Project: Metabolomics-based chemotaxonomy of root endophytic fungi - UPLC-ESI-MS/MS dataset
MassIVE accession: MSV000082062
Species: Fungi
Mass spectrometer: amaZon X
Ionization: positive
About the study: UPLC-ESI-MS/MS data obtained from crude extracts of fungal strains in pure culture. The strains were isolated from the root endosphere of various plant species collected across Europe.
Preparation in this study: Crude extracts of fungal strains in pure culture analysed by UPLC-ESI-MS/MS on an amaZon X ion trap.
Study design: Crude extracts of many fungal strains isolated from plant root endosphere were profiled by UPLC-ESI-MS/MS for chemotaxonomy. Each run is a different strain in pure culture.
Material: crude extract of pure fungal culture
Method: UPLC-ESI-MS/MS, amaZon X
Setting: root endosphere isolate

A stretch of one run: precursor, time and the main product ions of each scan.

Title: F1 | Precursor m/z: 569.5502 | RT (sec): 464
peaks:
mz=509.2904 int=100
mz=510.2643 int=32
mz=353.1685 int=12
mz=511.2707 int=9
mz=354.1506 int=4
mz=550.0973 int=4
mz=551.0132 int=3
mz=552.0552 int=3
mz=540.0442 int=3
mz=523.0692 int=3

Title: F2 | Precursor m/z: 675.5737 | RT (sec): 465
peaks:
mz=631.2993 int=100
mz=657.3339 int=63
mz=632.3178 int=36
mz=658.3247 int=30
mz=585.2784 int=21
mz=613.2823 int=18
mz=629.3762 int=15
mz=647.3276 int=13
mz=639.2877 int=9
mz=586.3242 int=7

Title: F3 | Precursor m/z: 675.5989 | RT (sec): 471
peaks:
mz=631.2905 int=100
mz=657.3171 int=79
mz=632.2792 int=28
mz=658.2851 int=27
mz=585.2758 int=23
mz=613.3004 int=18
mz=647.3098 int=18
mz=629.3757 int=14
mz=603.3148 int=11
mz=614.2767 int=9

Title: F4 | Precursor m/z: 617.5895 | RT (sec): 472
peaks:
mz=421.2022 int=100
mz=322.1223 int=95
mz=393.2404 int=29
mz=323.0819 int=18
mz=409.2144 int=12
mz=209.0469 int=10
mz=294.0547 int=10
mz=181.1873 int=9
mz=601.2535 int=8
mz=410.1598 int=7

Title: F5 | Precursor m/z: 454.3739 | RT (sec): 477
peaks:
mz=352.1295 int=100
mz=335.0688 int=56
mz=290.0970 int=52
mz=436.0910 int=30
mz=406.1696 int=21
mz=368.0269 int=19
mz=418.1120 int=17
mz=419.1198 int=16
mz=267.0807 int=15
mz=426.1848 int=15

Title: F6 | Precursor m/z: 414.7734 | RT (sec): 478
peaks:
mz=368.1015 int=100
mz=370.1225 int=92
mz=396.1085 int=73
mz=352.1122 int=61
mz=227.0898 int=58
mz=199.0904 int=58
mz=350.1124 int=56
mz=342.1326 int=26
mz=397.1686 int=26
mz=398.1508 int=26

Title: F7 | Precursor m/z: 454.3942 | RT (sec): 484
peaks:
mz=352.0961 int=100
mz=335.0585 int=22
mz=353.0935 int=20
mz=290.0740 int=14
mz=388.1486 int=13
mz=419.0851 int=11
mz=406.1753 int=7
mz=436.1224 int=7
mz=408.1827 int=6
mz=378.1322 int=6

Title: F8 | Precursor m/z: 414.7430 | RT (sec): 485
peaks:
mz=368.1257 int=100
mz=396.1292 int=77
mz=350.0852 int=51
mz=227.0648 int=50
mz=199.1195 int=50
mz=370.1411 int=36
mz=273.1211 int=27
mz=322.1108 int=27
mz=340.1327 int=24
mz=369.0885 int=24

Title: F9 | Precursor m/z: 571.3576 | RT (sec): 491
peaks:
mz=555.9721 int=100
mz=556.9849 int=37
mz=511.0120 int=31
mz=539.0182 int=18
mz=541.0013 int=12
mz=512.0153 int=11
mz=557.9927 int=8
mz=540.0394 int=5
mz=541.9258 int=3
mz=512.9908 int=2

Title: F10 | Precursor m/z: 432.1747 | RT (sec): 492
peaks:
mz=414.1448 int=100
mz=396.1414 int=94
mz=368.0535 int=71
mz=350.0907 int=70
mz=386.1065 int=67
mz=397.1514 int=30
mz=227.1013 int=30
mz=343.1003 int=28
mz=199.1126 int=26
mz=273.1165 int=24

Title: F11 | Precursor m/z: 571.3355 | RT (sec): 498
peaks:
mz=555.9870 int=100
mz=511.0168 int=34
mz=556.9750 int=24
mz=539.0258 int=15
mz=512.0313 int=11
mz=540.0396 int=9
mz=540.9396 int=8
mz=558.0134 int=6
mz=553.0105 int=5
mz=513.0134 int=4

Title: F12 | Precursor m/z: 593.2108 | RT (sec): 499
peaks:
mz=577.2031 int=100
mz=577.9508 int=23
mz=564.9899 int=10
mz=578.9596 int=8
mz=574.2375 int=7
mz=512.3927 int=7
mz=562.0532 int=6
mz=575.0790 int=5
mz=562.9150 int=5
mz=542.9658 int=5

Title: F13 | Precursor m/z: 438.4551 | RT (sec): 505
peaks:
mz=295.0804 int=100
mz=274.0460 int=44
mz=421.1842 int=30
mz=420.1615 int=28
mz=296.0472 int=20
mz=260.0280 int=15
mz=395.1575 int=12
mz=337.1270 int=10
mz=393.1294 int=10
mz=269.1122 int=10

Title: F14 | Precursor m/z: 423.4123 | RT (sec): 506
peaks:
mz=405.2360 int=100
mz=335.1010 int=37
mz=415.0978 int=30
mz=404.2513 int=27
mz=406.0896 int=27
mz=268.0722 int=25
mz=267.1256 int=24
mz=360.2249 int=24
mz=249.1253 int=20
mz=387.2108 int=20

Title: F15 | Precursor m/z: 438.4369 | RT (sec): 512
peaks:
mz=295.1296 int=100
mz=420.0577 int=53
mz=421.1655 int=52
mz=419.2410 int=42
mz=274.0276 int=40
mz=395.1167 int=28
mz=296.1428 int=23
mz=410.1580 int=20
mz=403.1519 int=18
mz=323.2034 int=14

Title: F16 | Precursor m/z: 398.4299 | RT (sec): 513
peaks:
mz=352.1144 int=100
mz=315.0863 int=40
mz=334.1262 int=34
mz=324.1104 int=26
mz=234.0737 int=19
mz=380.1939 int=18
mz=353.1191 int=17
mz=370.0992 int=15
mz=287.1208 int=11
mz=313.1339 int=10

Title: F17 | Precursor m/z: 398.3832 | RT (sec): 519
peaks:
mz=352.0926 int=100
mz=381.1268 int=90
mz=315.1057 int=44
mz=119.1121 int=32
mz=380.0936 int=31
mz=324.0989 int=31
mz=334.0885 int=24
mz=313.1230 int=15
mz=287.1505 int=14
mz=353.0221 int=14

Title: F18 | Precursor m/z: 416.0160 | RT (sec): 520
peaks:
mz=119.0942 int=100
mz=295.0454 int=35
mz=133.0731 int=18
mz=277.0185 int=15
mz=397.1570 int=14
mz=120.0924 int=12
mz=398.1152 int=10
mz=246.9938 int=7
mz=279.1151 int=6
mz=127.0321 int=6

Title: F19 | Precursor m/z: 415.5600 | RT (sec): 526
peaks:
mz=119.0864 int=100
mz=295.0635 int=35
mz=398.1835 int=20
mz=397.0619 int=16
mz=352.1015 int=15
mz=356.2321 int=15
mz=370.0959 int=15
mz=133.0842 int=13
mz=277.1253 int=10
mz=399.2256 int=10

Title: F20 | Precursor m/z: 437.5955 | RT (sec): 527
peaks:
mz=303.0909 int=100
mz=419.1268 int=47
mz=421.2055 int=44
mz=420.1422 int=43
mz=377.2337 int=32
mz=295.1519 int=21
mz=407.0711 int=18
mz=403.1642 int=16
mz=259.0188 int=13
mz=350.0182 int=13

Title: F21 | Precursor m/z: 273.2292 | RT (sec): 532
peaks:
mz=257.9478 int=100
mz=243.0335 int=95
mz=254.9503 int=49
mz=229.9410 int=37
mz=212.9906 int=34
mz=226.9596 int=29
mz=183.8632 int=27
mz=242.1154 int=17
mz=254.1778 int=12
mz=258.9595 int=9

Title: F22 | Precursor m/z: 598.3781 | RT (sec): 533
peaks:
mz=568.9792 int=100
mz=569.9739 int=64
mz=555.9847 int=44
mz=554.9301 int=44
mz=568.0090 int=23
mz=579.9313 int=20
mz=583.9438 int=17
mz=552.0233 int=11
mz=582.9452 int=11
mz=556.9277 int=9

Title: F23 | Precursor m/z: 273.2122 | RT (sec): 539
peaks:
mz=258.0090 int=100
mz=229.9943 int=91
mz=227.0459 int=69
mz=213.0240 int=47
mz=255.1051 int=34
mz=144.0346 int=31
mz=198.9630 int=28
mz=211.8684 int=14
mz=245.0528 int=13
mz=209.2097 int=11

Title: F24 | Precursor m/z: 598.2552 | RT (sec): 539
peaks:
mz=568.9723 int=100
mz=554.9778 int=73
mz=556.0015 int=44
mz=569.9776 int=43
mz=567.9996 int=17
mz=583.9235 int=11
mz=570.9497 int=8
mz=553.0195 int=8
mz=554.0233 int=8
mz=551.9135 int=7

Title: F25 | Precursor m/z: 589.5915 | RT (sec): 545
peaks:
mz=572.2716 int=100
mz=544.3298 int=97
mz=461.2997 int=92
mz=443.2800 int=56
mz=545.3132 int=40
mz=573.2714 int=34
mz=462.2955 int=24
mz=442.3231 int=20
mz=330.2776 int=17
mz=444.2769 int=15

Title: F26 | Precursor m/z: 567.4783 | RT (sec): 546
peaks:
mz=318.2290 int=100
mz=550.2493 int=68
mz=214.0897 int=25
mz=232.1267 int=23
mz=551.2296 int=20
mz=319.2238 int=18
mz=421.2896 int=12
mz=549.3324 int=10
mz=215.0965 int=7
mz=437.1714 int=5

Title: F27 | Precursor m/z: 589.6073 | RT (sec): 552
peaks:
mz=461.2697 int=100
mz=544.2473 int=86
mz=572.2699 int=85
mz=443.2855 int=44
mz=545.3267 int=36
mz=573.2471 int=30
mz=462.2440 int=25
mz=442.3071 int=20
mz=376.2473 int=15
mz=330.2328 int=14

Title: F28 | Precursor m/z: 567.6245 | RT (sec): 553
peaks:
mz=318.2336 int=100
mz=550.2666 int=70
mz=214.0469 int=24
mz=232.0931 int=20
mz=551.2616 int=19
mz=319.2040 int=15
mz=549.3541 int=11
mz=525.9604 int=9
mz=285.0648 int=7
mz=421.1046 int=7

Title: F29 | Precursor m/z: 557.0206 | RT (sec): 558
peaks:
mz=539.0343 int=100
mz=525.0369 int=47
mz=526.0334 int=35
mz=540.0024 int=29
mz=526.9965 int=10
mz=555.1964 int=9
mz=540.9965 int=9
mz=513.0542 int=7
mz=514.1122 int=4
mz=511.0537 int=3

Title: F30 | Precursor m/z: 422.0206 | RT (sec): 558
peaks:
mz=267.1469 int=100
mz=405.2451 int=50
mz=403.2083 int=42
mz=249.1234 int=41
mz=268.0904 int=15
mz=265.1290 int=14
mz=404.2739 int=13
mz=387.2698 int=8
mz=207.0496 int=8
mz=209.1163 int=7

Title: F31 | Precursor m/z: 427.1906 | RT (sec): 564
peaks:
mz=245.1578 int=100
mz=173.0923 int=15
mz=246.1608 int=13
mz=174.0893 int=11
mz=297.1961 int=2

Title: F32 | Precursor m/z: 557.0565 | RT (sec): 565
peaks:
mz=539.0280 int=100
mz=555.2017 int=73
mz=525.0510 int=43
mz=526.0314 int=40
mz=540.0083 int=38
mz=526.9337 int=6
mz=513.0621 int=6
mz=541.0153 int=6
mz=514.0413 int=5
mz=428.3262 int=4

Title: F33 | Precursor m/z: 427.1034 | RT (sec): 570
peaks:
mz=245.1637 int=100
mz=147.0525 int=19
mz=173.0830 int=19
mz=246.1335 int=16
mz=174.0822 int=15
mz=407.2702 int=11
mz=279.2571 int=6
mz=297.1728 int=5
mz=301.1855 int=5
mz=243.1617 int=4

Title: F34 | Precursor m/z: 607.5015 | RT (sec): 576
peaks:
mz=301.0739 int=100
mz=589.2706 int=83
mz=467.2914 int=80
mz=553.3097 int=74
mz=571.3075 int=63
mz=485.2497 int=58
mz=289.2172 int=51
mz=265.0963 int=48
mz=535.2600 int=40
mz=197.0771 int=40

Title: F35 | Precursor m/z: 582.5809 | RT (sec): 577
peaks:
mz=318.2399 int=100
mz=247.0721 int=68
mz=564.2695 int=61
mz=439.2480 int=56
mz=421.2066 int=38
mz=319.3006 int=20
mz=422.2503 int=17
mz=336.1743 int=15
mz=440.3371 int=12
mz=290.2512 int=11

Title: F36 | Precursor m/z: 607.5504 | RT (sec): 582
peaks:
mz=301.0495 int=100
mz=485.2765 int=84
mz=589.2603 int=81
mz=467.3126 int=74
mz=289.1760 int=65
mz=553.2457 int=63
mz=571.2896 int=58
mz=197.0245 int=43
mz=503.2554 int=33
mz=247.0742 int=32

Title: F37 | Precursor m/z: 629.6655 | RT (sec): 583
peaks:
mz=611.3022 int=100
mz=612.2957 int=36
mz=525.3245 int=30
mz=593.3271 int=18
mz=305.0604 int=16
mz=323.0663 int=16
mz=304.0663 int=11
mz=322.0287 int=11
mz=526.2924 int=7
mz=613.2825 int=7

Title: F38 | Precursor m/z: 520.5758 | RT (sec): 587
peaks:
mz=502.2996 int=100
mz=184.0325 int=98
mz=503.2632 int=26
mz=365.0510 int=9
mz=504.2491 int=7
mz=461.2083 int=5
mz=243.0553 int=4
mz=185.0788 int=4
mz=315.1674 int=4
mz=510.7727 int=3

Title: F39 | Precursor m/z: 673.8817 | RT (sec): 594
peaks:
mz=657.3523 int=100
mz=658.3331 int=27
mz=656.3445 int=15
mz=628.3359 int=13
mz=545.3136 int=9
mz=640.2775 int=8
mz=654.2869 int=8
mz=527.3418 int=7
mz=655.3271 int=6
mz=639.3248 int=5

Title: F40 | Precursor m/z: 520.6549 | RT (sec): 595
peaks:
mz=502.2673 int=100
mz=503.2594 int=27
mz=184.0374 int=27
mz=441.2871 int=4
mz=504.1773 int=3
mz=462.3355 int=3
mz=455.8970 int=3
mz=504.3525 int=3
mz=185.0385 int=3
mz=421.6788 int=2

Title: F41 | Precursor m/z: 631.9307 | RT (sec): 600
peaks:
mz=614.2822 int=100
mz=615.2965 int=45
mz=275.1954 int=45
mz=261.2116 int=25
mz=232.0721 int=23
mz=613.3549 int=21
mz=247.1282 int=19
mz=485.3687 int=18
mz=386.2013 int=18
mz=402.3345 int=17

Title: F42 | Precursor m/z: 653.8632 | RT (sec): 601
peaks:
mz=608.3280 int=100
mz=610.3138 int=96
mz=636.3466 int=88
mz=511.2933 int=86
mz=525.3147 int=75
mz=527.3217 int=70
mz=507.2849 int=58
mz=638.3254 int=48
mz=513.2982 int=43
mz=609.3599 int=39

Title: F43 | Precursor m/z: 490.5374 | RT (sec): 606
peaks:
mz=472.2978 int=100
mz=454.2991 int=85
mz=455.2921 int=31
mz=473.2711 int=28
mz=436.2830 int=18
mz=437.2760 int=8
mz=456.3444 int=7
mz=292.0485 int=5
mz=474.3089 int=5
mz=256.0525 int=3

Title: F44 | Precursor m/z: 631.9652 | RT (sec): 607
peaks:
mz=614.2835 int=100
mz=613.3090 int=47
mz=615.2868 int=36
mz=275.2487 int=36
mz=616.2867 int=32
mz=261.1965 int=29
mz=283.0816 int=27
mz=400.2087 int=27
mz=232.0359 int=25
mz=247.0880 int=21

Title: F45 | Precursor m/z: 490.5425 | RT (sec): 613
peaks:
mz=472.2762 int=100
mz=454.2556 int=70
mz=473.2454 int=30
mz=455.2849 int=29
mz=436.2834 int=17
mz=456.2762 int=8
mz=437.2874 int=6
mz=474.2495 int=5
mz=447.2985 int=4
mz=292.0870 int=4

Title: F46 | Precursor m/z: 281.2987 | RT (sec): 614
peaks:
mz=167.9890 int=100
mz=261.2047 int=98
mz=209.1640 int=96
mz=181.0770 int=91
mz=151.0490 int=87
mz=177.1897 int=85
mz=243.1731 int=81
mz=169.0496 int=80
mz=206.2407 int=75
mz=124.9398 int=73

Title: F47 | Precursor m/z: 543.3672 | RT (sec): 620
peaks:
mz=272.0013 int=100
mz=525.0543 int=71
mz=526.0530 int=17
mz=273.0219 int=16
mz=242.9673 int=11
mz=511.0583 int=11
mz=524.0702 int=5
mz=527.0308 int=5
mz=485.0816 int=5
mz=497.0079 int=4

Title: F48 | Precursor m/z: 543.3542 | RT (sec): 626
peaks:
mz=272.0074 int=100
mz=525.0297 int=88
mz=526.0574 int=33
mz=273.0252 int=15
mz=243.0328 int=15
mz=510.9793 int=9
mz=524.0961 int=6
mz=527.0935 int=6
mz=494.1099 int=6
mz=497.1466 int=5

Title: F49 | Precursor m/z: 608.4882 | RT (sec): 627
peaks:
mz=508.2705 int=100
mz=368.1593 int=97
mz=509.3071 int=41
mz=589.2539 int=36
mz=381.2096 int=32
mz=536.2340 int=19
mz=590.2123 int=15
mz=369.2009 int=13
mz=301.0078 int=13
mz=495.2426 int=10

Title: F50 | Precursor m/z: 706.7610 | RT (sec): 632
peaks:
mz=606.2944 int=100
mz=479.1862 int=51
mz=607.2979 int=37
mz=579.2609 int=25
mz=350.1562 int=25
mz=368.1807 int=22
mz=480.2129 int=14
mz=352.1566 int=12
mz=577.3192 int=11
mz=379.1956 int=11

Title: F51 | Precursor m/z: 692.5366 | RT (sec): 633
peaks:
mz=674.3288 int=100
mz=634.2805 int=72
mz=672.3633 int=37
mz=675.3098 int=30
mz=565.2423 int=29
mz=368.1600 int=27
mz=592.2709 int=27
mz=635.2963 int=22
mz=579.2675 int=22
mz=620.3417 int=21

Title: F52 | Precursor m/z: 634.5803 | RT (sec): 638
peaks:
mz=521.2095 int=100
mz=336.1576 int=80
mz=421.1978 int=47
mz=549.2596 int=44
mz=308.1091 int=31
mz=522.2115 int=21
mz=449.2162 int=16
mz=337.1103 int=14
mz=550.2314 int=8
mz=218.0913 int=8

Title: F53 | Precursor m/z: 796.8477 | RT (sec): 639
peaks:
mz=696.4131 int=100
mz=697.3396 int=34
mz=724.3752 int=32
mz=569.2970 int=28
mz=368.2078 int=23
mz=551.3318 int=14
mz=725.3580 int=12
mz=595.2758 int=11
mz=698.3752 int=8
mz=570.2810 int=8

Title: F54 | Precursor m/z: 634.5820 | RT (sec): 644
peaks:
mz=521.2486 int=100
mz=336.1048 int=43
mz=308.1157 int=32
mz=522.2268 int=23
mz=549.2439 int=22
mz=421.2122 int=22
mz=449.2156 int=12
mz=507.1776 int=10
mz=337.1390 int=8
mz=550.2412 int=8

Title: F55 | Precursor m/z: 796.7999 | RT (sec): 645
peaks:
mz=696.3796 int=100
mz=697.3765 int=31
mz=569.2695 int=26
mz=724.3616 int=24
mz=368.1796 int=21
mz=551.2636 int=19
mz=595.2966 int=13
mz=570.3580 int=8
mz=495.2319 int=8
mz=675.4482 int=8

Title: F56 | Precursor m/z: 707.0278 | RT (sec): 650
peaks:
mz=579.2576 int=100
mz=352.1689 int=44
mz=368.1818 int=33
mz=479.1980 int=31
mz=581.2593 int=30
mz=606.2941 int=29
mz=688.3270 int=22
mz=350.1924 int=20
mz=580.2194 int=17
mz=232.1306 int=16

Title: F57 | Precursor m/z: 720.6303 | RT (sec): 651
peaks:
mz=620.3267 int=100
mz=493.2463 int=72
mz=593.2704 int=61
mz=350.1571 int=55
mz=621.3168 int=41
mz=577.2582 int=34
mz=366.1592 int=30
mz=368.1747 int=28
mz=494.2592 int=18
mz=594.2429 int=16

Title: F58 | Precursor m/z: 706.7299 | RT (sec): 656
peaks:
mz=688.3470 int=100
mz=648.3210 int=53
mz=689.3781 int=46
mz=579.2333 int=33
mz=634.2745 int=18
mz=649.2694 int=18
mz=350.1725 int=18
mz=366.1499 int=16
mz=479.2040 int=15
mz=352.1374 int=14

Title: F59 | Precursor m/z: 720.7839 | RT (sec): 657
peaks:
mz=620.3392 int=100
mz=493.2132 int=76
mz=593.2689 int=74
mz=366.1284 int=48
mz=621.3190 int=42
mz=350.1656 int=30
mz=368.2224 int=29
mz=594.2423 int=23
mz=577.2467 int=17
mz=494.2964 int=16

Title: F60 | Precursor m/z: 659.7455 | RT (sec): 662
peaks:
mz=642.3369 int=100
mz=641.3754 int=44
mz=303.2491 int=38
mz=428.2562 int=30
mz=643.3381 int=29
mz=513.3372 int=24
mz=232.1044 int=24
mz=359.2998 int=18
mz=377.2641 int=15
mz=214.0755 int=13

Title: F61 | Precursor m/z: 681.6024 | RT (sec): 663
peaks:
mz=636.3405 int=100
mz=664.3577 int=94
mz=553.3018 int=82
mz=535.3610 int=52
mz=637.3930 int=46
mz=665.3647 int=30
mz=554.3428 int=25
mz=536.3167 int=15
mz=638.3293 int=14
mz=405.1602 int=12

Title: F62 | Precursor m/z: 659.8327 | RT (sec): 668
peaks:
mz=642.3031 int=100
mz=303.2881 int=54
mz=641.3569 int=48
mz=643.3004 int=47
mz=232.0854 int=38
mz=428.2981 int=31
mz=513.2802 int=25
mz=377.1742 int=22
mz=644.2658 int=19
mz=624.2932 int=15

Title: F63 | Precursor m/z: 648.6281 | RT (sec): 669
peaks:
mz=521.2365 int=100
mz=535.2279 int=85
mz=308.0792 int=52
mz=350.1216 int=47
mz=563.2489 int=35
mz=336.1364 int=32
mz=435.2275 int=29
mz=322.1349 int=24
mz=421.2324 int=23
mz=536.2184 int=20

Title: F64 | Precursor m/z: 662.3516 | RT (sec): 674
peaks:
mz=549.2422 int=100
mz=336.1487 int=98
mz=449.2085 int=36
mz=550.2594 int=19
mz=337.1511 int=18
mz=218.0735 int=10
mz=354.1433 int=8
mz=535.2294 int=6
mz=236.1034 int=4
mz=338.0837 int=4

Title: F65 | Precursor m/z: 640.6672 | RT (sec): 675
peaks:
mz=196.0964 int=100
mz=214.0943 int=46
mz=527.2633 int=37
mz=427.2250 int=25
mz=612.3052 int=21
mz=528.2522 int=17
mz=613.2739 int=12
mz=197.1379 int=11
mz=210.0894 int=8
mz=445.1299 int=6

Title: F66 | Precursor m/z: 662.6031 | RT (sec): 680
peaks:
mz=549.2498 int=100
mz=336.1266 int=91
mz=449.2169 int=37
mz=550.2205 int=27
mz=337.1445 int=19
mz=218.0680 int=15
mz=354.1395 int=10
mz=450.2279 int=8
mz=350.1595 int=6
mz=551.2460 int=5

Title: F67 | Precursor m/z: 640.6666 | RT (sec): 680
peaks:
mz=196.0972 int=100
mz=214.1232 int=48
mz=527.2496 int=39
mz=427.2504 int=28
mz=210.1501 int=19
mz=612.3513 int=13
mz=528.2485 int=10
mz=197.0913 int=10
mz=428.2774 int=8
mz=314.1397 int=7

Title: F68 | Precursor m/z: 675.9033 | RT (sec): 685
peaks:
mz=336.1336 int=100
mz=563.2698 int=100
mz=350.1804 int=63
mz=549.2877 int=49
mz=303.2523 int=33
mz=247.0995 int=32
mz=449.1728 int=27
mz=656.2798 int=26
mz=428.3184 int=25
mz=564.2903 int=25

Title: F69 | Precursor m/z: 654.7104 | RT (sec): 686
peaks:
mz=210.1101 int=100
mz=196.1045 int=96
mz=214.1126 int=59
mz=228.1328 int=52
mz=541.2786 int=52
mz=441.2249 int=34
mz=626.3037 int=33
mz=527.2631 int=32
mz=427.2652 int=22
mz=542.2642 int=14

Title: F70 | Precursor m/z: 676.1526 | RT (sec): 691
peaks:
mz=563.2482 int=100
mz=336.1264 int=94
mz=350.1682 int=67
mz=549.2518 int=49
mz=463.2099 int=33
mz=564.2676 int=22
mz=218.0846 int=19
mz=337.1383 int=18
mz=354.1702 int=16
mz=351.1519 int=15

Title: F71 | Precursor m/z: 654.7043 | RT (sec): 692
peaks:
mz=210.0954 int=100
mz=196.1010 int=77
mz=214.1310 int=47
mz=541.2896 int=32
mz=228.1221 int=26
mz=441.2399 int=22
mz=527.2366 int=18
mz=626.3585 int=15
mz=542.2734 int=14
mz=427.2386 int=13

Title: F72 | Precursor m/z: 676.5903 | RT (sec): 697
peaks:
mz=336.1464 int=100
mz=563.2385 int=97
mz=350.1817 int=50
mz=549.2392 int=46
mz=463.2783 int=27
mz=564.2657 int=24
mz=337.1226 int=17
mz=449.2237 int=14
mz=218.1014 int=13
mz=550.2778 int=11

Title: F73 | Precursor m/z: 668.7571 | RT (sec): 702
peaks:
mz=210.1394 int=100
mz=228.1384 int=32
mz=541.2549 int=30
mz=196.0927 int=22
mz=441.2535 int=16
mz=214.1004 int=15
mz=640.3826 int=14
mz=211.0938 int=13
mz=542.3058 int=10
mz=555.2307 int=9

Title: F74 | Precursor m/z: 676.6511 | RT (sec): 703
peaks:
mz=668.4266 int=100
mz=669.3519 int=68
mz=336.1537 int=49
mz=563.2491 int=47
mz=549.2768 int=36
mz=564.2781 int=25
mz=350.1535 int=23
mz=337.1164 int=19
mz=463.2366 int=19
mz=550.2483 int=16

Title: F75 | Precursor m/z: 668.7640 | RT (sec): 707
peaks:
mz=210.1214 int=100
mz=228.1092 int=33
mz=541.2595 int=27
mz=196.0937 int=20
mz=441.2006 int=16
mz=214.0696 int=16
mz=211.1452 int=13
mz=640.3895 int=9
mz=455.2505 int=8
mz=555.2801 int=6

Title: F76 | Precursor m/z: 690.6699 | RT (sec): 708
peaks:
mz=563.2651 int=100
mz=350.1530 int=100
mz=577.2797 int=70
mz=336.1517 int=61
mz=463.2502 int=25
mz=351.1513 int=21
mz=564.2412 int=21
mz=232.1119 int=19
mz=578.2635 int=17
mz=477.2365 int=14

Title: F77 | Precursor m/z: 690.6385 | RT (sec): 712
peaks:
mz=563.2839 int=100
mz=350.1548 int=90
mz=577.2612 int=54
mz=336.1334 int=44
mz=463.2268 int=29
mz=564.2643 int=21
mz=351.1539 int=20
mz=232.1190 int=15
mz=578.2757 int=12
mz=477.2256 int=12

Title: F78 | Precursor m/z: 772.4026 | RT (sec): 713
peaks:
mz=668.3179 int=100
mz=624.1161 int=45
mz=697.9124 int=44
mz=418.3343 int=40
mz=498.2402 int=39
mz=458.2403 int=38
mz=263.0530 int=34
mz=241.9283 int=33
mz=535.0221 int=26
mz=690.9599 int=21

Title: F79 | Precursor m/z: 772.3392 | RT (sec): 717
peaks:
mz=670.4128 int=100
mz=668.3163 int=79
mz=418.2727 int=54
mz=497.2583 int=51
mz=682.3824 int=42
mz=696.4291 int=27
mz=576.6783 int=26
mz=671.3971 int=26
mz=496.2719 int=24
mz=692.0905 int=23

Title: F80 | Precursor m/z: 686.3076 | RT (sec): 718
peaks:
mz=668.3701 int=100
mz=669.3547 int=45
mz=210.1371 int=35
mz=682.3076 int=13
mz=211.1132 int=12
mz=228.1183 int=11
mz=684.4318 int=6
mz=556.2587 int=6
mz=683.3743 int=6
mz=557.2992 int=5

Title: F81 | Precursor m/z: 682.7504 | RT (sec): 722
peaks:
mz=210.1319 int=100
mz=555.3114 int=31
mz=228.1244 int=29
mz=455.2536 int=21
mz=211.1489 int=13
mz=556.2615 int=9
mz=654.3555 int=7
mz=328.1853 int=7
mz=200.1369 int=4
mz=456.2666 int=4

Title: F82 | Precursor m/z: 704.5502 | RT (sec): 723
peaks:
mz=350.1701 int=100
mz=577.2793 int=87
mz=351.1562 int=18
mz=578.2399 int=17
mz=232.0798 int=16
mz=477.2616 int=16
mz=368.1790 int=10
mz=478.2493 int=4
mz=250.1317 int=4
mz=579.2293 int=3

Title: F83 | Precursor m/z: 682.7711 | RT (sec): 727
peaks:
mz=210.1048 int=100
mz=228.1078 int=43
mz=555.2816 int=35
mz=455.2711 int=21
mz=211.0923 int=10
mz=556.3248 int=8
mz=200.1110 int=5
mz=654.3036 int=5
mz=229.1108 int=4
mz=456.2658 int=4

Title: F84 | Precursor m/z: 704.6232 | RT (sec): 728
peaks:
mz=350.1473 int=100
mz=577.2772 int=96
mz=477.2620 int=23
mz=578.2880 int=23
mz=351.1321 int=17
mz=232.1111 int=17
mz=368.1807 int=11
mz=478.2270 int=8
mz=579.3007 int=5
mz=250.0659 int=4

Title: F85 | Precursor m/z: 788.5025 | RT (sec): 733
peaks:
mz=740.3865 int=100
mz=592.2847 int=89
mz=513.0182 int=77
mz=399.2411 int=73
mz=435.4023 int=70
mz=682.2455 int=46
mz=551.8033 int=45
mz=707.2794 int=35
mz=533.1781 int=35
mz=742.3657 int=33

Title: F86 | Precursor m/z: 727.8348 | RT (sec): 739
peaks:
mz=682.3635 int=100
mz=683.3347 int=29
mz=210.1198 int=23
mz=228.1226 int=10
mz=455.2529 int=6
mz=555.2738 int=5
mz=654.3777 int=4
mz=684.2780 int=3
mz=211.1597 int=3
mz=556.2855 int=3

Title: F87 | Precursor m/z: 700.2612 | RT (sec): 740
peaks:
mz=682.3887 int=100
mz=683.3359 int=39
mz=684.3824 int=7
mz=681.8335 int=4

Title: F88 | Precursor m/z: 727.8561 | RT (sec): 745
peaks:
mz=682.3752 int=100
mz=683.3293 int=34
mz=210.1245 int=24
mz=228.1340 int=14
mz=455.2700 int=13
mz=555.2982 int=8
mz=684.3759 int=5
mz=456.2620 int=3
mz=556.2471 int=3
mz=472.9731 int=2

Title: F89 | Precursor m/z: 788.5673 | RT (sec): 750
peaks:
mz=682.2255 int=100
mz=461.5177 int=39
mz=433.9909 int=36
mz=429.2409 int=36
mz=757.1909 int=34
mz=770.4280 int=26
mz=683.3657 int=24
mz=742.5860 int=24
mz=435.3046 int=12
mz=690.3655 int=9

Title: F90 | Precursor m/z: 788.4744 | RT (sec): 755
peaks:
mz=707.4193 int=100
mz=435.3336 int=96
mz=519.9285 int=75
mz=278.1556 int=52
mz=529.2408 int=50
mz=556.7720 int=39
mz=747.4282 int=36
mz=730.2096 int=36
mz=683.4592 int=35
mz=706.3846 int=31

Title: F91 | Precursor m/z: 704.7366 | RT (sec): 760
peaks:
mz=350.1416 int=100
mz=577.2749 int=92
mz=477.2712 int=24
mz=578.2717 int=21
mz=351.1542 int=20
mz=232.0907 int=17
mz=368.1813 int=8
mz=478.2242 int=4
mz=250.0984 int=4
mz=579.3091 int=3

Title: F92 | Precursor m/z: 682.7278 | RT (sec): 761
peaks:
mz=210.1173 int=100
mz=228.1182 int=41
mz=555.2931 int=38
mz=455.2668 int=19
mz=211.1681 int=10
mz=556.2581 int=8
mz=200.1343 int=7
mz=654.3215 int=6
mz=456.2879 int=5
mz=328.1350 int=5

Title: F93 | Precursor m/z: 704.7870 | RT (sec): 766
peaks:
mz=350.1721 int=100
mz=577.2731 int=88
mz=477.2483 int=27
mz=351.1636 int=23
mz=578.2545 int=21
mz=232.0900 int=18
mz=368.1740 int=15
mz=478.3235 int=8
mz=250.1339 int=6
mz=579.2388 int=3

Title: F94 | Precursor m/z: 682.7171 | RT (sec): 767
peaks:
mz=210.1082 int=100
mz=228.1080 int=46
mz=555.2863 int=35
mz=455.2537 int=19
mz=211.1354 int=10
mz=556.2751 int=10
mz=654.3378 int=9
mz=200.0961 int=7
mz=328.2043 int=5
mz=456.2258 int=5

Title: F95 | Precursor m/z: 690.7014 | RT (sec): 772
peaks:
mz=350.1693 int=100
mz=563.2670 int=78
mz=577.2726 int=50
mz=336.1411 int=48
mz=682.3839 int=44
mz=351.1697 int=23
mz=463.2381 int=23
mz=564.2417 int=19
mz=578.2513 int=16
mz=477.2628 int=15

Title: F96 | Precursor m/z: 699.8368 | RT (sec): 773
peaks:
mz=682.3915 int=100
mz=683.3540 int=31
mz=210.1507 int=3

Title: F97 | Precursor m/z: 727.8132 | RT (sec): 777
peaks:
mz=682.3509 int=100
mz=683.3523 int=37
mz=210.1103 int=23
mz=228.1399 int=9
mz=455.2826 int=7
mz=684.3377 int=6
mz=555.3246 int=6
mz=211.1849 int=3
mz=613.0650 int=2

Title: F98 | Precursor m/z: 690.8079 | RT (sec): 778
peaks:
mz=563.2786 int=100
mz=350.1633 int=99
mz=577.2439 int=45
mz=336.1148 int=44
mz=351.1713 int=37
mz=463.2263 int=28
mz=682.3453 int=26
mz=564.3220 int=23
mz=232.1198 int=22
mz=646.4555 int=14

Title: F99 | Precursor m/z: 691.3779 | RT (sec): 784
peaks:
mz=563.2566 int=100
mz=350.1509 int=75
mz=577.2878 int=56
mz=336.1501 int=30
mz=644.4442 int=24
mz=564.3376 int=24
mz=351.1149 int=22
mz=463.2523 int=20
mz=477.2306 int=17
mz=337.1642 int=16

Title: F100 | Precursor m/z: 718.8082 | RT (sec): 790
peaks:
mz=591.2706 int=100
mz=364.1980 int=86
mz=592.2531 int=32
mz=350.1583 int=29
mz=491.2881 int=24
mz=365.1794 int=17
mz=232.1310 int=10
mz=382.1941 int=10
mz=477.2126 int=9
mz=246.0974 int=9
